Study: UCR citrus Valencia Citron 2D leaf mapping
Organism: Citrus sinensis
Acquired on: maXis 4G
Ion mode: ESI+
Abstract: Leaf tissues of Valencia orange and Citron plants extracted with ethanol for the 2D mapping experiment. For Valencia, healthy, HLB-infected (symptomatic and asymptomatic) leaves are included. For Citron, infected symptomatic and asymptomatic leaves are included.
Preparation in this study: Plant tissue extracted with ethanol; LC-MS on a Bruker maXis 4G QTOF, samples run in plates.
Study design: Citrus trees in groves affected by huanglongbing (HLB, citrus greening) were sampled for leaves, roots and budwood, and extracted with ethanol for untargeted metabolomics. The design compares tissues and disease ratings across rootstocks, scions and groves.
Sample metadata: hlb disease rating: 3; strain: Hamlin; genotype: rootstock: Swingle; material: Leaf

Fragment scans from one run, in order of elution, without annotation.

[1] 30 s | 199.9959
| m/z | rel. int. |
|---|---|
| 199.9973 | 36 |
| 194.9947 | 10 |
| 194.0460 | 16 |
| 185.1055 | 11 |
| 185.0538 | 13 |
| 184.9805 | 16 |
| 181.9978 | 14 |
| 181.9783 | 13 |
| 180.9423 | 12 |
| 176.9823 | 18 |
| 176.0156 | 31 |
| 175.9707 | 21 |
| 174.9785 | 10 |
| 171.0410 | 100 |
| 171.0162 | 17 |
| 165.0084 | 10 |
| 162.0397 | 34 |
| 158.0007 | 31 |
| 155.9770 | 14 |
| 152.0131 | 14 |
| 148.9853 | 26 |
| 134.9828 | 14 |
| 131.9734 | 13 |
| 130.9789 | 13 |
| 125.0069 | 12 |
| 116.9898 | 12 |
| 112.0513 | 15 |
| 102.9716 | 14 |

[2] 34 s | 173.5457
| m/z | rel. int. |
|---|---|
| 171.1521 | 4 |
| 171.0419 | 100 |
| 170.0315 | 5 |
| 162.0394 | 10 |
| 162.0058 | 4 |
| 158.9983 | 3 |
| 157.9992 | 5 |
| 157.0432 | 5 |
| 150.0170 | 10 |
| 148.1281 | 5 |
| 148.0400 | 4 |
| 144.1018 | 4 |
| 142.9863 | 4 |
| 141.0307 | 6 |
| 136.9280 | 5 |
| 132.0036 | 5 |
| 131.9726 | 4 |
| 128.0198 | 8 |
| 122.0187 | 4 |
| 121.0366 | 5 |
| 115.0084 | 6 |
| 98.9774 | 3 |
| 85.0332 | 4 |

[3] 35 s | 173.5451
| m/z | rel. int. |
|---|---|
| 172.0437 | 5 |
| 171.0422 | 100 |
| 165.0043 | 5 |
| 164.9886 | 5 |
| 163.0230 | 3 |
| 163.0048 | 3 |
| 162.0619 | 8 |
| 162.0411 | 35 |
| 161.8312 | 3 |
| 160.0080 | 6 |
| 158.9969 | 5 |
| 157.8130 | 3 |
| 157.0131 | 11 |
| 156.9669 | 6 |
| 151.0097 | 4 |
| 150.0162 | 22 |
| 143.0089 | 4 |
| 142.0464 | 9 |
| 132.0381 | 3 |
| 132.0035 | 5 |
| 128.0173 | 7 |
| 127.0388 | 4 |
| 124.9974 | 6 |
| 115.0033 | 3 |
| 98.9710 | 5 |
| 83.0121 | 4 |

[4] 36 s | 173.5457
| m/z | rel. int. |
|---|---|
| 172.0420 | 5 |
| 171.0419 | 100 |
| 171.0018 | 4 |
| 162.0384 | 18 |
| 161.0424 | 4 |
| 161.0247 | 4 |
| 151.1157 | 6 |
| 150.0171 | 14 |
| 138.9673 | 5 |
| 133.0157 | 4 |
| 131.9312 | 4 |
| 129.0025 | 4 |
| 121.0355 | 5 |
| 120.9833 | 3 |
| 115.0110 | 6 |
| 104.0088 | 5 |
| 92.0099 | 4 |
| 85.0280 | 7 |
| 78.9874 | 3 |

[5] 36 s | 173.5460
| m/z | rel. int. |
|---|---|
| 172.0379 | 4 |
| 171.0408 | 100 |
| 171.0137 | 4 |
| 170.0455 | 3 |
| 166.9833 | 3 |
| 163.0108 | 3 |
| 162.0398 | 23 |
| 161.0376 | 4 |
| 157.0173 | 3 |
| 156.9605 | 4 |
| 153.0354 | 6 |
| 152.9821 | 3 |
| 150.0150 | 12 |
| 148.0424 | 4 |
| 145.0026 | 2 |
| 139.0352 | 4 |
| 138.9938 | 3 |
| 127.0387 | 3 |
| 126.9896 | 3 |
| 124.9753 | 4 |
| 119.0197 | 3 |
| 110.9744 | 3 |
| 110.0326 | 3 |
| 110.0070 | 3 |
| 109.0281 | 4 |
| 97.0285 | 12 |
| 84.9575 | 2 |

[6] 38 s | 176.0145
| m/z | rel. int. |
|---|---|
| 173.0397 | 37 |
| 172.0456 | 36 |
| 158.0050 | 100 |
| 157.9643 | 33 |
| 156.9617 | 24 |
| 150.0121 | 68 |
| 148.9774 | 55 |
| 145.0230 | 27 |
| 142.9857 | 33 |
| 129.0228 | 24 |
| 125.0037 | 25 |
| 119.0485 | 24 |
| 114.9721 | 31 |
| 106.9904 | 20 |
| 97.0085 | 35 |

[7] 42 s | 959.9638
| m/z | rel. int. |
|---|---|
| 959.9652 | 100 |
| 957.9633 | 18 |
| 922.0092 | 43 |
| 921.9548 | 18 |
| 891.1765 | 11 |
| 818.8866 | 11 |
| 806.0135 | 8 |
| 789.9717 | 14 |
| 760.8818 | 8 |
| 703.9033 | 11 |
| 701.1252 | 13 |
| 639.8145 | 12 |
| 626.8112 | 9 |
| 605.9749 | 10 |
| 568.9565 | 13 |
| 548.7272 | 11 |
| 454.9545 | 8 |
| 391.9450 | 9 |
| 374.3944 | 12 |
| 341.9330 | 11 |
| 341.1258 | 10 |
| 332.9142 | 12 |
| 301.0840 | 9 |
| 268.9153 | 10 |
| 250.9267 | 14 |
| 247.9398 | 8 |
| 203.0703 | 13 |
| 182.0403 | 11 |

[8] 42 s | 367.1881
| m/z | rel. int. |
|---|---|
| 367.1912 | 100 |
| 365.1189 | 5 |
| 364.0598 | 6 |
| 350.0937 | 5 |
| 349.0736 | 6 |
| 346.8902 | 5 |
| 339.0470 | 7 |
| 329.9968 | 7 |
| 323.8355 | 7 |
| 322.1249 | 16 |
| 322.0847 | 6 |
| 319.9036 | 8 |
| 315.8914 | 6 |
| 305.0393 | 5 |
| 299.9023 | 6 |
| 299.8808 | 6 |
| 279.9174 | 7 |
| 269.0482 | 7 |
| 259.1339 | 6 |
| 252.0418 | 7 |
| 230.0422 | 10 |
| 222.0433 | 8 |
| 208.9294 | 8 |
| 206.0841 | 8 |
| 163.1474 | 15 |
| 160.0754 | 24 |
| 136.9223 | 11 |
| 127.0876 | 8 |

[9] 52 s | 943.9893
| m/z | rel. int. |
|---|---|
| 943.9869 | 100 |
| 920.4664 | 7 |
| 884.9506 | 5 |
| 870.1213 | 7 |
| 819.7247 | 7 |
| 794.6755 | 6 |
| 759.0633 | 10 |
| 756.7862 | 5 |
| 752.0403 | 13 |
| 747.6972 | 8 |
| 735.5898 | 8 |
| 731.9014 | 6 |
| 723.7403 | 12 |
| 686.9194 | 7 |
| 679.3235 | 8 |
| 676.9172 | 4 |
| 675.7914 | 11 |
| 640.6331 | 6 |
| 543.8210 | 8 |
| 532.6686 | 9 |
| 461.5125 | 9 |
| 457.1749 | 7 |
| 452.9591 | 10 |
| 443.8810 | 5 |
| 410.8444 | 12 |
| 345.2389 | 7 |
| 259.0816 | 10 |
| 221.1785 | 15 |

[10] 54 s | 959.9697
| m/z | rel. int. |
|---|---|
| 959.9712 | 100 |
| 957.9778 | 8 |
| 923.0346 | 7 |
| 922.0075 | 79 |
| 848.8924 | 7 |
| 814.7027 | 7 |
| 808.0124 | 6 |
| 789.9897 | 7 |
| 780.3386 | 10 |
| 761.7870 | 8 |
| 745.5660 | 7 |
| 723.4026 | 6 |
| 722.8560 | 8 |
| 718.5752 | 7 |
| 694.4419 | 7 |
| 691.9341 | 10 |
| 675.0040 | 7 |
| 660.1387 | 9 |
| 565.9734 | 8 |
| 556.8466 | 12 |
| 556.0144 | 6 |
| 545.9568 | 7 |
| 477.9778 | 7 |
| 391.4817 | 9 |
| 365.1346 | 7 |
| 249.9290 | 8 |
| 247.9193 | 8 |
| 237.9444 | 8 |

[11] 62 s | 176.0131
| m/z | rel. int. |
|---|---|
| 176.0147 | 100 |
| 162.9750 | 59 |
| 158.9648 | 43 |
| 158.0013 | 39 |
| 156.9614 | 95 |
| 152.9963 | 77 |
| 150.0094 | 41 |
| 125.0071 | 52 |
| 122.0163 | 39 |
| 97.0075 | 57 |
| 88.9566 | 80 |

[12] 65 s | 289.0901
| m/z | rel. int. |
|---|---|
| 289.0909 | 100 |
| 276.0768 | 9 |
| 266.0110 | 10 |
| 251.0704 | 31 |
| 243.0490 | 34 |
| 238.9243 | 12 |
| 237.0236 | 10 |
| 236.9420 | 7 |
| 230.0911 | 10 |
| 229.0933 | 12 |
| 229.0769 | 9 |
| 229.0286 | 9 |
| 215.0187 | 8 |
| 209.9557 | 14 |
| 197.8782 | 12 |
| 196.9780 | 8 |
| 193.9460 | 14 |
| 189.0522 | 7 |
| 189.0175 | 8 |
| 185.1005 | 9 |
| 178.9257 | 8 |
| 178.0112 | 13 |
| 177.0558 | 11 |
| 160.9106 | 12 |
| 152.9850 | 13 |
| 143.0030 | 11 |
| 133.0254 | 11 |
| 131.0521 | 10 |

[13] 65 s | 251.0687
| m/z | rel. int. |
|---|---|
| 251.0654 | 100 |
| 245.0827 | 11 |
| 245.0000 | 9 |
| 236.9704 | 10 |
| 234.9467 | 58 |
| 234.1598 | 7 |
| 216.9312 | 18 |
| 208.9463 | 13 |
| 198.9606 | 9 |
| 186.9414 | 9 |
| 182.9280 | 9 |
| 182.8941 | 9 |
| 181.8901 | 10 |
| 162.9393 | 8 |
| 160.0786 | 12 |
| 151.0381 | 11 |

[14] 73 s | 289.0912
| m/z | rel. int. |
|---|---|
| 289.0910 | 100 |
| 277.9125 | 9 |
| 275.0626 | 11 |
| 271.0790 | 11 |
| 270.0701 | 9 |
| 267.0055 | 12 |
| 256.0278 | 13 |
| 244.1045 | 11 |
| 244.0450 | 9 |
| 243.0578 | 11 |
| 237.0347 | 10 |
| 236.9618 | 9 |
| 229.0884 | 33 |
| 200.0695 | 9 |
| 195.9736 | 14 |
| 187.0589 | 12 |
| 186.9388 | 17 |
| 176.9625 | 14 |
| 168.9838 | 9 |
| 168.9282 | 13 |
| 167.0780 | 17 |
| 154.9163 | 17 |
| 149.0371 | 10 |
| 147.0451 | 13 |
| 115.0574 | 17 |
| 90.9755 | 10 |
| 86.0959 | 12 |
| 79.0530 | 9 |

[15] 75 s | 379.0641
| m/z | rel. int. |
|---|---|
| 362.2512 | 16 |
| 361.0679 | 18 |
| 344.0374 | 17 |
| 340.8788 | 16 |
| 333.0178 | 25 |
| 316.9008 | 15 |
| 313.1390 | 17 |
| 281.0729 | 19 |
| 244.0253 | 15 |
| 234.0280 | 19 |
| 233.0291 | 80 |
| 229.0877 | 21 |
| 228.0734 | 17 |
| 223.0480 | 16 |
| 220.1183 | 46 |
| 194.0721 | 19 |
| 190.0516 | 16 |
| 190.0101 | 15 |
| 184.0951 | 15 |
| 183.9394 | 20 |
| 169.0260 | 48 |
| 168.9607 | 16 |
| 151.0362 | 30 |
| 148.0474 | 25 |
| 147.0453 | 100 |
| 133.0654 | 20 |
| 107.0842 | 14 |
| 87.0798 | 15 |

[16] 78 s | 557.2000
| m/z | rel. int. |
|---|---|
| 555.1311 | 24 |
| 398.0011 | 2 |
| 393.0798 | 4 |
| 361.0746 | 2 |
| 206.0985 | 5 |
| 205.0979 | 100 |
| 205.0472 | 4 |
| 189.0738 | 9 |
| 188.0712 | 87 |
| 159.0907 | 4 |
| 146.0590 | 17 |
| 144.0751 | 3 |
| 132.0795 | 4 |

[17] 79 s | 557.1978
| m/z | rel. int. |
|---|---|
| 555.1321 | 9 |
| 546.1612 | 2 |
| 528.9099 | 2 |
| 522.0320 | 2 |
| 519.1071 | 3 |
| 383.0871 | 2 |
| 353.0405 | 2 |
| 346.0705 | 2 |
| 327.1600 | 3 |
| 309.0315 | 2 |
| 279.0591 | 2 |
| 208.1086 | 2 |
| 206.0997 | 9 |
| 205.0971 | 100 |
| 189.0722 | 5 |
| 188.0715 | 100 |
| 181.0778 | 2 |
| 177.0518 | 5 |
| 170.0577 | 3 |
| 159.0918 | 4 |
| 147.0657 | 5 |
| 146.0598 | 21 |
| 145.0323 | 4 |
| 144.0773 | 2 |
| 143.0707 | 2 |
| 140.0507 | 2 |
| 132.0837 | 3 |
| 118.0637 | 7 |

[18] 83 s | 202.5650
| m/z | rel. int. |
|---|---|
| 201.0447 | 7 |
| 200.0615 | 13 |
| 193.0311 | 13 |
| 192.0519 | 13 |
| 191.0611 | 100 |
| 190.0726 | 27 |
| 187.0667 | 9 |
| 185.0374 | 15 |
| 180.9814 | 9 |
| 177.0387 | 13 |
| 177.0160 | 16 |
| 173.0497 | 9 |
| 169.0829 | 9 |
| 168.1305 | 10 |
| 168.0551 | 23 |
| 161.0949 | 9 |
| 161.0482 | 7 |
| 158.0069 | 10 |
| 150.0940 | 10 |
| 148.9569 | 8 |
| 139.0511 | 17 |
| 138.9610 | 8 |
| 137.0524 | 12 |
| 128.0440 | 13 |
| 106.9932 | 13 |
| 101.0941 | 11 |
| 95.0853 | 7 |

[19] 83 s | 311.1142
| m/z | rel. int. |
|---|---|
| 311.1164 | 100 |
| 298.0862 | 12 |
| 288.9803 | 13 |
| 274.0807 | 20 |
| 259.0976 | 17 |
| 257.0792 | 27 |
| 251.1007 | 11 |
| 251.0668 | 21 |
| 233.0881 | 11 |
| 211.0733 | 13 |
| 207.0686 | 39 |
| 203.0725 | 17 |
| 203.0311 | 14 |
| 191.0704 | 27 |
| 191.0374 | 24 |
| 190.0720 | 14 |
| 187.0728 | 11 |
| 179.9181 | 12 |
| 177.0077 | 13 |
| 175.0731 | 18 |
| 151.0787 | 16 |
| 142.0769 | 11 |
| 129.1022 | 13 |
| 105.0342 | 42 |
| 103.0765 | 15 |
| 97.0272 | 11 |
| 91.0542 | 24 |
| 83.0483 | 28 |

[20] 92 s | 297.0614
| m/z | rel. int. |
|---|---|
| 297.0631 | 15 |
| 288.0697 | 3 |
| 273.0137 | 2 |
| 251.0564 | 3 |
| 231.1038 | 3 |
| 202.0858 | 2 |
| 177.0562 | 3 |
| 154.9284 | 2 |
| 106.0370 | 14 |
| 105.0338 | 100 |

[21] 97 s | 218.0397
| m/z | rel. int. |
|---|---|
| 215.0077 | 4 |
| 212.9536 | 4 |
| 208.9958 | 4 |
| 206.9797 | 4 |
| 200.0381 | 5 |
| 193.0021 | 14 |
| 190.9913 | 5 |
| 187.0211 | 4 |
| 180.0444 | 6 |
| 178.9889 | 4 |
| 177.0511 | 5 |
| 176.9913 | 4 |
| 169.0048 | 10 |
| 166.0038 | 5 |
| 163.0242 | 6 |
| 158.9974 | 5 |
| 155.0800 | 7 |
| 150.9920 | 9 |
| 146.9992 | 5 |
| 146.9597 | 5 |
| 143.0508 | 6 |
| 128.9910 | 5 |
| 116.9793 | 9 |
| 114.9674 | 4 |
| 106.0359 | 11 |
| 105.0335 | 100 |
| 98.9724 | 10 |
| 93.0596 | 4 |

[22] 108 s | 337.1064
| m/z | rel. int. |
|---|---|
| 337.1059 | 100 |
| 329.8880 | 6 |
| 321.0561 | 6 |
| 321.0238 | 6 |
| 319.1113 | 5 |
| 315.1118 | 9 |
| 312.9306 | 11 |
| 308.9118 | 8 |
| 294.9189 | 10 |
| 274.1101 | 6 |
| 260.0978 | 5 |
| 257.0930 | 6 |
| 235.9198 | 5 |
| 233.0735 | 6 |
| 233.0325 | 5 |
| 232.0936 | 5 |
| 221.1530 | 6 |
| 188.1144 | 6 |
| 177.0507 | 9 |
| 176.0761 | 7 |
| 174.0521 | 8 |
| 163.0164 | 5 |
| 161.1308 | 5 |
| 150.0691 | 6 |
| 148.9952 | 5 |
| 148.0412 | 7 |
| 145.0278 | 6 |
| 133.0553 | 5 |

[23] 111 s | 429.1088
| m/z | rel. int. |
|---|---|
| 429.1070 | 10 |
| 427.1994 | 7 |
| 401.1078 | 9 |
| 357.1253 | 13 |
| 339.1100 | 9 |
| 333.1227 | 13 |
| 316.1195 | 14 |
| 315.1127 | 100 |
| 313.1312 | 5 |
| 298.1017 | 4 |
| 297.1006 | 29 |
| 294.1369 | 4 |
| 289.1380 | 7 |
| 279.0916 | 13 |
| 272.1304 | 12 |
| 271.1203 | 93 |
| 254.1162 | 7 |
| 253.1131 | 31 |
| 241.0413 | 11 |
| 235.1021 | 7 |
| 229.0888 | 5 |
| 221.0765 | 7 |
| 215.0611 | 5 |
| 207.0544 | 10 |
| 189.0436 | 11 |
| 179.0780 | 5 |
| 177.0409 | 4 |
| 171.0357 | 5 |

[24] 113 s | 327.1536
| m/z | rel. int. |
|---|---|
| 297.1212 | 42 |
| 289.1095 | 19 |
| 288.0558 | 20 |
| 286.0431 | 23 |
| 284.0952 | 17 |
| 283.0987 | 16 |
| 280.9534 | 22 |
| 279.0295 | 17 |
| 271.0965 | 100 |
| 259.1005 | 25 |
| 254.0922 | 31 |
| 241.0875 | 19 |
| 241.0489 | 20 |
| 240.0755 | 16 |
| 239.0027 | 16 |
| 229.0536 | 18 |
| 226.8931 | 17 |
| 223.1316 | 32 |
| 217.0529 | 24 |
| 206.1286 | 18 |
| 205.1248 | 50 |
| 201.0513 | 18 |
| 185.0621 | 28 |
| 183.0796 | 18 |
| 177.0548 | 16 |
| 175.0187 | 19 |
| 167.0715 | 30 |
| 147.0426 | 18 |

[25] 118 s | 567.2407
| m/z | rel. int. |
|---|---|
| 567.2416 | 100 |
| 565.1754 | 3 |
| 557.2992 | 4 |
| 547.1522 | 5 |
| 503.1176 | 3 |
| 483.2326 | 5 |
| 482.2086 | 12 |
| 481.6855 | 4 |
| 481.2062 | 61 |
| 474.5494 | 4 |
| 463.1878 | 4 |
| 450.1516 | 3 |
| 440.1789 | 4 |
| 439.1863 | 33 |
| 421.1772 | 10 |
| 375.0900 | 3 |
| 361.0665 | 4 |
| 341.0990 | 4 |
| 338.1060 | 4 |
| 337.1056 | 21 |
| 302.1245 | 13 |
| 301.1407 | 4 |
| 277.1391 | 4 |
| 273.0194 | 3 |
| 259.1198 | 22 |
| 227.1606 | 4 |
| 152.0428 | 3 |
| 128.0103 | 3 |

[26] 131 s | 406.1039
| m/z | rel. int. |
|---|---|
| 406.1046 | 100 |
| 401.0517 | 16 |
| 395.0674 | 17 |
| 377.0558 | 30 |
| 345.0883 | 15 |
| 333.0696 | 46 |
| 327.0191 | 9 |
| 325.0152 | 11 |
| 303.0868 | 18 |
| 289.0174 | 17 |
| 283.0941 | 9 |
| 283.0628 | 10 |
| 263.0046 | 13 |
| 261.0459 | 11 |
| 245.0391 | 9 |
| 237.0304 | 27 |
| 201.0132 | 10 |
| 181.0004 | 10 |
| 177.0559 | 12 |
| 170.9972 | 9 |
| 159.0630 | 9 |
| 153.0252 | 10 |
| 147.0629 | 10 |
| 145.0490 | 11 |
| 139.0437 | 14 |
| 99.0440 | 11 |
| 85.0214 | 11 |
| 83.0214 | 9 |

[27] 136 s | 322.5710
| m/z | rel. int. |
|---|---|
| 321.0620 | 15 |
| 320.0671 | 100 |
| 314.0342 | 7 |
| 313.0721 | 46 |
| 311.0606 | 51 |
| 310.3663 | 7 |
| 310.1186 | 7 |
| 307.0621 | 11 |
| 307.0262 | 12 |
| 303.0713 | 8 |
| 302.0547 | 14 |
| 299.0844 | 10 |
| 295.0659 | 15 |
| 284.0619 | 13 |
| 281.0772 | 26 |
| 271.0587 | 9 |
| 267.0648 | 7 |
| 262.0543 | 9 |
| 254.0457 | 23 |
| 245.0426 | 19 |
| 239.0467 | 8 |
| 237.0049 | 7 |
| 227.0237 | 9 |
| 218.0334 | 7 |
| 197.0298 | 7 |
| 189.0069 | 12 |
| 188.0164 | 10 |
| 178.9678 | 8 |

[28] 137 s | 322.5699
| m/z | rel. int. |
|---|---|
| 320.0658 | 100 |
| 315.0684 | 6 |
| 313.0735 | 27 |
| 312.0830 | 7 |
| 311.0624 | 26 |
| 302.2867 | 5 |
| 300.0759 | 4 |
| 299.0898 | 9 |
| 298.0677 | 4 |
| 296.0599 | 9 |
| 293.0453 | 4 |
| 281.0768 | 18 |
| 279.0523 | 5 |
| 271.0531 | 4 |
| 266.0466 | 4 |
| 254.0511 | 14 |
| 245.0408 | 20 |
| 236.0378 | 5 |
| 235.0763 | 4 |
| 233.0222 | 4 |
| 215.0194 | 5 |
| 207.9994 | 4 |
| 206.0191 | 6 |
| 201.1266 | 5 |
| 188.0214 | 7 |
| 149.0972 | 6 |
| 116.9879 | 8 |
| 110.9771 | 8 |

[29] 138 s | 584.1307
| m/z | rel. int. |
|---|---|
| 584.1304 | 100 |
| 581.1801 | 17 |
| 565.1548 | 32 |
| 519.1077 | 26 |
| 509.6759 | 13 |
| 455.0937 | 56 |
| 435.1227 | 23 |
| 435.0612 | 11 |
| 434.1341 | 17 |
| 419.0731 | 12 |
| 417.1115 | 12 |
| 405.0510 | 26 |
| 399.0554 | 15 |
| 387.0482 | 22 |
| 379.0529 | 13 |
| 353.1045 | 24 |
| 337.0715 | 20 |
| 335.0532 | 13 |
| 325.1090 | 12 |
| 314.0713 | 18 |
| 313.0728 | 48 |
| 284.0682 | 23 |
| 283.0669 | 19 |
| 229.0712 | 13 |
| 178.0589 | 11 |
| 119.0842 | 11 |
| 115.0417 | 15 |
| 99.0080 | 13 |

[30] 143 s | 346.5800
| m/z | rel. int. |
|---|---|
| 345.0467 | 9 |
| 335.0781 | 37 |
| 335.0354 | 8 |
| 326.0659 | 25 |
| 324.7021 | 8 |
| 317.0677 | 8 |
| 303.0133 | 10 |
| 293.0695 | 11 |
| 291.0493 | 11 |
| 287.0576 | 100 |
| 277.0806 | 11 |
| 253.0741 | 15 |
| 252.0182 | 8 |
| 242.9982 | 9 |
| 236.9795 | 11 |
| 236.0787 | 10 |
| 225.0307 | 18 |
| 221.0313 | 16 |
| 217.0043 | 8 |
| 211.0374 | 10 |
| 185.0257 | 16 |
| 183.1032 | 13 |
| 164.0296 | 11 |
| 148.9575 | 10 |
| 147.0043 | 9 |
| 140.0755 | 9 |
| 125.0591 | 21 |
| 90.0522 | 10 |

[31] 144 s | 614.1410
| m/z | rel. int. |
|---|---|
| 614.1444 | 28 |
| 612.2763 | 6 |
| 611.2839 | 8 |
| 611.1971 | 7 |
| 596.1650 | 20 |
| 595.1703 | 22 |
| 593.1489 | 6 |
| 549.9565 | 6 |
| 465.1348 | 10 |
| 449.1438 | 6 |
| 449.1079 | 23 |
| 432.1360 | 5 |
| 425.0921 | 8 |
| 379.0375 | 22 |
| 361.0282 | 13 |
| 304.0880 | 9 |
| 303.1400 | 6 |
| 303.0881 | 39 |
| 288.0607 | 19 |
| 287.0567 | 100 |
| 231.0987 | 6 |
| 230.0938 | 6 |
| 185.0977 | 7 |
| 177.0544 | 15 |
| 153.0184 | 8 |
| 147.0687 | 14 |
| 129.0553 | 15 |
| 85.0275 | 11 |

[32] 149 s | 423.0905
| m/z | rel. int. |
|---|---|
| 423.0869 | 100 |
| 420.6562 | 6 |
| 389.0861 | 5 |
| 383.0664 | 6 |
| 380.1021 | 14 |
| 379.1086 | 28 |
| 377.1134 | 8 |
| 347.0815 | 12 |
| 345.1214 | 9 |
| 337.1501 | 6 |
| 337.0836 | 6 |
| 310.0472 | 8 |
| 298.0893 | 9 |
| 297.0790 | 5 |
| 288.9113 | 6 |
| 269.0460 | 7 |
| 260.0435 | 6 |
| 255.0420 | 7 |
| 225.0938 | 5 |
| 223.0637 | 6 |
| 215.0548 | 10 |
| 195.0268 | 5 |
| 190.0951 | 11 |
| 188.0714 | 5 |
| 177.0640 | 5 |
| 173.9289 | 7 |
| 168.0386 | 7 |
| 86.0976 | 6 |

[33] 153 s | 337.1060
| m/z | rel. int. |
|---|---|
| 337.1091 | 100 |
| 335.0653 | 5 |
| 328.0802 | 6 |
| 316.8851 | 4 |
| 313.0570 | 5 |
| 312.9280 | 5 |
| 311.1649 | 4 |
| 298.9937 | 7 |
| 294.9146 | 10 |
| 294.1108 | 5 |
| 289.0939 | 6 |
| 284.0925 | 6 |
| 272.0963 | 6 |
| 247.0459 | 6 |
| 233.1037 | 6 |
| 225.1090 | 5 |
| 221.0244 | 8 |
| 207.0485 | 4 |
| 201.0133 | 5 |
| 191.0239 | 6 |
| 182.9979 | 4 |
| 176.0229 | 7 |
| 155.0053 | 4 |
| 137.0601 | 9 |
| 136.0750 | 5 |
| 133.0649 | 8 |
| 97.0303 | 4 |
| 85.0245 | 6 |

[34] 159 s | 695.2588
| m/z | rel. int. |
|---|---|
| 695.2687 | 44 |
| 692.2310 | 19 |
| 591.2431 | 24 |
| 541.2884 | 10 |
| 523.2674 | 18 |
| 505.2501 | 30 |
| 495.0122 | 12 |
| 489.1306 | 22 |
| 487.2456 | 11 |
| 477.2632 | 11 |
| 471.1295 | 26 |
| 458.1762 | 10 |
| 409.0288 | 9 |
| 404.1364 | 17 |
| 403.1338 | 25 |
| 403.0674 | 10 |
| 387.1230 | 9 |
| 385.1139 | 20 |
| 367.1085 | 36 |
| 359.0491 | 9 |
| 349.1009 | 10 |
| 341.1227 | 12 |
| 317.1299 | 55 |
| 300.1252 | 11 |
| 299.1189 | 100 |
| 281.1082 | 40 |
| 243.0543 | 12 |
| 147.0428 | 14 |

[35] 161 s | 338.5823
| m/z | rel. int. |
|---|---|
| 327.1178 | 14 |
| 327.0791 | 33 |
| 320.0761 | 15 |
| 318.0725 | 46 |
| 300.7935 | 18 |
| 296.0822 | 14 |
| 294.1003 | 13 |
| 293.0420 | 12 |
| 287.0443 | 21 |
| 286.1286 | 18 |
| 285.0679 | 12 |
| 281.0788 | 12 |
| 272.0671 | 31 |
| 271.0573 | 100 |
| 253.0350 | 15 |
| 231.0255 | 19 |
| 218.0980 | 12 |
| 203.0230 | 12 |
| 190.2202 | 12 |
| 185.0098 | 14 |
| 181.9915 | 14 |
| 177.0518 | 37 |
| 177.0080 | 11 |
| 146.9787 | 11 |
| 142.0810 | 13 |
| 135.0822 | 13 |
| 133.1064 | 12 |
| 124.9930 | 12 |

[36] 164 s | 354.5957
| m/z | rel. int. |
|---|---|
| 343.0872 | 100 |
| 342.9808 | 10 |
| 337.1167 | 8 |
| 334.6754 | 9 |
| 334.0799 | 47 |
| 325.2961 | 10 |
| 325.0765 | 52 |
| 309.0059 | 9 |
| 304.0881 | 9 |
| 303.0843 | 69 |
| 301.0734 | 22 |
| 295.0509 | 8 |
| 286.0512 | 10 |
| 275.0462 | 14 |
| 271.0017 | 10 |
| 241.0411 | 9 |
| 239.0402 | 9 |
| 237.0266 | 9 |
| 224.1066 | 8 |
| 219.0183 | 15 |
| 203.0202 | 9 |
| 201.0019 | 15 |
| 192.0059 | 12 |
| 177.0530 | 14 |
| 161.0096 | 14 |
| 153.0190 | 28 |
| 137.0593 | 12 |
| 85.0260 | 9 |

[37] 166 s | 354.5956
| m/z | rel. int. |
|---|---|
| 343.0879 | 100 |
| 335.0895 | 8 |
| 334.0854 | 80 |
| 333.0776 | 9 |
| 327.0244 | 8 |
| 326.0736 | 9 |
| 325.0735 | 30 |
| 317.0911 | 11 |
| 304.0911 | 16 |
| 303.0876 | 85 |
| 297.9822 | 8 |
| 275.0306 | 11 |
| 271.0557 | 9 |
| 261.0528 | 10 |
| 251.0222 | 12 |
| 237.0222 | 9 |
| 219.0166 | 22 |
| 217.0331 | 12 |
| 208.0346 | 8 |
| 201.0109 | 8 |
| 185.0114 | 11 |
| 177.0567 | 29 |
| 177.0169 | 7 |
| 158.9982 | 8 |
| 155.0011 | 8 |
| 153.0120 | 13 |
| 147.0464 | 10 |
| 98.9740 | 10 |

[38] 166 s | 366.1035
| m/z | rel. int. |
|---|---|
| 359.0440 | 11 |
| 351.1116 | 6 |
| 344.0838 | 4 |
| 343.0871 | 100 |
| 335.0833 | 4 |
| 334.0827 | 58 |
| 325.0777 | 68 |
| 304.0936 | 4 |
| 303.0865 | 53 |
| 301.0722 | 8 |
| 252.0514 | 4 |
| 237.0308 | 14 |
| 221.0371 | 3 |
| 219.0176 | 14 |
| 207.0657 | 38 |
| 203.0235 | 8 |
| 201.0041 | 5 |
| 185.0149 | 4 |
| 179.0313 | 5 |
| 177.0547 | 22 |
| 177.0080 | 3 |
| 175.0414 | 14 |
| 161.0106 | 8 |
| 158.9990 | 3 |
| 153.0190 | 25 |
| 143.0012 | 3 |
| 119.0495 | 4 |
| 85.0279 | 9 |

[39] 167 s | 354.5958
| m/z | rel. int. |
|---|---|
| 348.0707 | 14 |
| 345.0783 | 14 |
| 343.0866 | 100 |
| 337.1120 | 14 |
| 334.0807 | 99 |
| 326.0976 | 15 |
| 325.0762 | 61 |
| 324.1682 | 14 |
| 323.0971 | 14 |
| 309.0572 | 15 |
| 307.0488 | 14 |
| 303.0860 | 74 |
| 292.7909 | 23 |
| 288.0688 | 14 |
| 287.0402 | 15 |
| 286.0438 | 19 |
| 273.0250 | 14 |
| 271.0577 | 14 |
| 265.0897 | 14 |
| 259.0388 | 14 |
| 241.0460 | 18 |
| 237.0373 | 23 |
| 233.0123 | 14 |
| 201.1090 | 15 |
| 177.0562 | 60 |
| 153.0210 | 78 |
| 121.0344 | 15 |
| 97.0293 | 14 |

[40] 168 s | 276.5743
| m/z | rel. int. |
|---|---|
| 265.0656 | 48 |
| 263.0443 | 18 |
| 257.0912 | 8 |
| 256.0610 | 65 |
| 254.1619 | 7 |
| 252.9610 | 13 |
| 234.9573 | 12 |
| 231.0533 | 12 |
| 222.0468 | 27 |
| 221.0341 | 14 |
| 213.0415 | 6 |
| 208.0700 | 11 |
| 207.0657 | 100 |
| 207.0192 | 6 |
| 204.0254 | 5 |
| 203.0255 | 42 |
| 201.0109 | 7 |
| 177.0091 | 8 |
| 175.0385 | 46 |
| 161.0142 | 11 |
| 158.9976 | 18 |
| 147.0424 | 27 |
| 145.0327 | 7 |
| 143.0044 | 10 |
| 124.9930 | 6 |
| 119.0495 | 6 |
| 110.9760 | 9 |
| 98.9763 | 13 |

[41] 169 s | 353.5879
| m/z | rel. int. |
|---|---|
| 342.0833 | 12 |
| 333.0789 | 23 |
| 325.0634 | 11 |
| 324.1691 | 9 |
| 313.0398 | 15 |
| 308.1221 | 10 |
| 303.0828 | 12 |
| 302.0710 | 32 |
| 301.0701 | 100 |
| 301.0239 | 16 |
| 291.0451 | 10 |
| 286.0481 | 59 |
| 258.0437 | 28 |
| 243.0821 | 13 |
| 237.0241 | 17 |
| 231.9718 | 9 |
| 216.9775 | 11 |
| 203.0195 | 16 |
| 201.0635 | 14 |
| 199.0240 | 10 |
| 177.0583 | 17 |
| 175.0393 | 14 |
| 173.1464 | 9 |
| 167.0706 | 14 |
| 149.0165 | 13 |
| 147.0006 | 10 |
| 143.0017 | 9 |
| 140.0518 | 10 |

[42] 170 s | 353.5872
| m/z | rel. int. |
|---|---|
| 343.0796 | 14 |
| 334.0880 | 18 |
| 333.0742 | 20 |
| 323.1005 | 7 |
| 320.0646 | 6 |
| 311.0805 | 8 |
| 302.0661 | 6 |
| 301.0730 | 100 |
| 301.0129 | 6 |
| 287.0563 | 7 |
| 286.0534 | 16 |
| 281.0546 | 9 |
| 276.9974 | 6 |
| 261.1389 | 7 |
| 258.0519 | 8 |
| 250.1194 | 6 |
| 249.1348 | 7 |
| 244.0445 | 7 |
| 237.0343 | 7 |
| 231.0588 | 7 |
| 229.0828 | 11 |
| 207.0607 | 10 |
| 205.0500 | 7 |
| 200.9880 | 6 |
| 195.0170 | 7 |
| 192.0339 | 6 |
| 170.9921 | 7 |
| 81.0521 | 7 |

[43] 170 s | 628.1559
| m/z | rel. int. |
|---|---|
| 628.1583 | 28 |
| 610.1858 | 9 |
| 609.1822 | 24 |
| 555.0977 | 4 |
| 474.1065 | 4 |
| 465.1345 | 4 |
| 463.1254 | 25 |
| 394.0547 | 6 |
| 393.0495 | 17 |
| 376.0546 | 4 |
| 375.0373 | 21 |
| 359.2738 | 8 |
| 357.0244 | 5 |
| 341.2708 | 4 |
| 331.1042 | 5 |
| 323.2615 | 6 |
| 323.0536 | 4 |
| 317.0677 | 4 |
| 305.2542 | 4 |
| 303.0884 | 16 |
| 302.0736 | 20 |
| 301.0715 | 100 |
| 286.0472 | 10 |
| 237.1162 | 4 |
| 215.0264 | 3 |
| 137.1317 | 4 |
| 123.1170 | 4 |
| 85.0286 | 7 |

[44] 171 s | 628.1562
| m/z | rel. int. |
|---|---|
| 587.2137 | 22 |
| 517.2769 | 19 |
| 516.4054 | 22 |
| 463.0946 | 23 |
| 449.1413 | 29 |
| 393.0544 | 19 |
| 359.2848 | 20 |
| 357.0302 | 19 |
| 341.2668 | 58 |
| 331.1130 | 25 |
| 323.2599 | 41 |
| 323.0960 | 19 |
| 305.2509 | 43 |
| 303.0872 | 61 |
| 301.0682 | 98 |
| 287.2350 | 35 |
| 220.1075 | 20 |
| 219.1033 | 100 |
| 210.1544 | 21 |
| 207.0595 | 23 |
| 177.0533 | 39 |
| 169.1236 | 35 |
| 153.1272 | 23 |
| 153.0255 | 28 |
| 151.1129 | 23 |
| 137.1356 | 27 |
| 129.0539 | 23 |
| 121.0988 | 20 |

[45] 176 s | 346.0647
| m/z | rel. int. |
|---|---|
| 346.0658 | 100 |
| 333.0717 | 14 |
| 332.0538 | 49 |
| 327.1505 | 10 |
| 325.0617 | 23 |
| 324.0672 | 22 |
| 301.0650 | 14 |
| 301.0302 | 17 |
| 293.0441 | 11 |
| 289.8591 | 11 |
| 283.0409 | 10 |
| 279.3014 | 14 |
| 252.0480 | 17 |
| 245.1180 | 20 |
| 243.0152 | 14 |
| 225.0062 | 9 |
| 223.1350 | 24 |
| 217.0196 | 10 |
| 204.0060 | 14 |
| 201.0195 | 10 |
| 199.0241 | 11 |
| 182.0908 | 12 |
| 159.1162 | 9 |
| 158.9308 | 11 |
| 155.0232 | 11 |
| 123.0801 | 11 |
| 121.0647 | 11 |
| 99.0442 | 13 |

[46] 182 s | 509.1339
| m/z | rel. int. |
|---|---|
| 509.1369 | 96 |
| 495.1800 | 26 |
| 494.1788 | 100 |
| 473.2248 | 16 |
| 451.2029 | 12 |
| 451.1704 | 11 |
| 436.0946 | 12 |
| 433.1605 | 11 |
| 427.2115 | 12 |
| 410.1048 | 9 |
| 396.0662 | 11 |
| 395.0650 | 11 |
| 378.0360 | 11 |
| 377.1923 | 18 |
| 377.0572 | 47 |
| 359.0466 | 19 |
| 346.0737 | 10 |
| 344.0196 | 10 |
| 307.1282 | 39 |
| 299.0890 | 10 |
| 281.0793 | 38 |
| 251.0618 | 14 |
| 219.0793 | 9 |
| 207.2280 | 10 |
| 207.0646 | 78 |
| 183.1147 | 10 |
| 175.0417 | 31 |
| 149.0647 | 9 |

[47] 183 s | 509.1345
| m/z | rel. int. |
|---|---|
| 498.0181 | 6 |
| 495.1853 | 17 |
| 494.8210 | 5 |
| 494.1797 | 100 |
| 494.0898 | 6 |
| 474.2212 | 6 |
| 473.2157 | 9 |
| 433.1584 | 5 |
| 415.1924 | 8 |
| 377.0497 | 5 |
| 373.4251 | 5 |
| 337.0405 | 6 |
| 307.1337 | 11 |
| 299.0899 | 11 |
| 293.8577 | 6 |
| 282.0851 | 5 |
| 281.0781 | 34 |
| 281.0489 | 6 |
| 269.0862 | 10 |
| 251.1074 | 5 |
| 251.0647 | 12 |
| 231.0503 | 7 |
| 207.0653 | 14 |
| 185.1101 | 8 |
| 177.0522 | 20 |
| 173.1154 | 7 |
| 153.0191 | 5 |
| 145.0302 | 13 |

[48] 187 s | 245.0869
| m/z | rel. int. |
|---|---|
| 243.0960 | 13 |
| 236.0785 | 15 |
| 232.2850 | 8 |
| 231.9367 | 18 |
| 229.0845 | 49 |
| 229.0533 | 13 |
| 216.0771 | 10 |
| 210.0560 | 25 |
| 203.0229 | 23 |
| 189.0566 | 100 |
| 188.1172 | 19 |
| 188.0679 | 13 |
| 187.0393 | 21 |
| 183.0828 | 7 |
| 180.0918 | 21 |
| 179.0163 | 16 |
| 178.0457 | 15 |
| 168.0560 | 14 |
| 161.0622 | 11 |
| 159.0443 | 10 |
| 158.0758 | 17 |
| 149.0975 | 57 |
| 132.0522 | 18 |
| 131.0799 | 16 |
| 131.0460 | 24 |
| 121.0994 | 19 |

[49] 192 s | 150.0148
| m/z | rel. int. |
|---|---|
| 150.0138 | 100 |
| 148.0581 | 7 |
| 148.0175 | 12 |
| 128.0206 | 13 |
| 122.0183 | 8 |
| 106.0222 | 8 |
| 105.0324 | 8 |
| 80.9911 | 11 |

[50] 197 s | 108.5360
| m/z | rel. int. |
|---|---|
| 99.0925 | 42 |
| 99.0011 | 28 |
| 96.0089 | 100 |
| 90.9522 | 31 |
| 87.0059 | 76 |
| 86.0726 | 27 |

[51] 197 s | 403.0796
| m/z | rel. int. |
|---|---|
| 403.0852 | 40 |
| 394.0106 | 11 |
| 391.0356 | 12 |
| 372.1740 | 9 |
| 372.0807 | 36 |
| 363.0755 | 21 |
| 361.0618 | 8 |
| 352.0575 | 21 |
| 341.0996 | 10 |
| 339.0740 | 8 |
| 331.0515 | 7 |
| 318.0625 | 20 |
| 317.0651 | 100 |
| 302.0427 | 17 |
| 292.0426 | 7 |
| 285.0253 | 8 |
| 271.1425 | 12 |
| 261.0244 | 8 |
| 243.0879 | 7 |
| 243.0227 | 18 |
| 242.0342 | 7 |
| 237.0290 | 11 |
| 232.9420 | 8 |
| 229.0845 | 8 |
| 219.0229 | 21 |
| 198.0840 | 8 |
| 175.0366 | 8 |
| 120.1525 | 7 |
